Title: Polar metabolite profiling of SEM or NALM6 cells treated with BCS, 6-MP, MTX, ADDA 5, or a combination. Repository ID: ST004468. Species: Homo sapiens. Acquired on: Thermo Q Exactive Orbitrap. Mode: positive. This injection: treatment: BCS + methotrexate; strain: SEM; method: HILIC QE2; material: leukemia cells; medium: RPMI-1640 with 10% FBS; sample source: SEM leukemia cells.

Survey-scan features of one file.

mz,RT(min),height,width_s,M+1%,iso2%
187.071,6.69,2.2e5,31,-,-
124.051,6.84,3.7e5,16,-,-
134.081,6.84,2.8e5,15,-,-
203.139,6.86,5.1e5,21,-,-
300.068,6.94,4.1e5,15,-,-
129.102,6.94,3.6e5,74,-,-
278.086,6.94,3.5e5,19,-,-
260.076,6.94,3.2e5,16,-,-
410.101,6.94,2.6e5,18,-,-
200.055,6.94,1.6e5,16,-,-
76.039,6.96,8.1e5,9,-,-
117.066,6.96,5.6e5,12,-,-
182.045,6.96,4.6e5,13,-,-
100.087,6.96,4.3e5,9,-,-
217.045,6.96,3.7e5,12,-,-
75.055,6.96,3.4e5,19,-,-
124.064,6.96,2.1e5,16,-,-
158.154,6.99,9.8e5,24,10,-
87.055,6.99,9.4e5,12,-,-
101.035,6.99,8.9e5,7,-,-
397.144,6.99,7.5e5,13,16,-
115.050,6.99,5.8e5,9,-,-
86.084,6.99,4.8e5,16,-,-
99.092,6.99,3.7e5,16,-,-
89.071,6.99,2.9e5,25,-,-
836.913,6.99,2.1e5,15,-,-
98.075,6.99,1.9e5,18,-,-
440.943,7.01,2.1e5,18,-,-
102.066,7.04,3.6e5,12,-,-
264.134,7.04,1.8e5,16,-,-
147.076,7.04,1.6e5,22,-,-
306.144,7.06,2.6e5,15,-,-
99.068,7.11,2.4e5,7,-,-
146.081,7.14,4.1e5,10,-,-
77.091,7.19,1.3e6,10,-,-
230.186,7.19,1.1e6,10,-,-
242.113,7.19,7.7e5,16,-,-
131.082,7.19,7.0e5,6,-,-
165.051,7.19,6.7e5,31,-,-
127.087,7.19,6.7e5,6,-,-
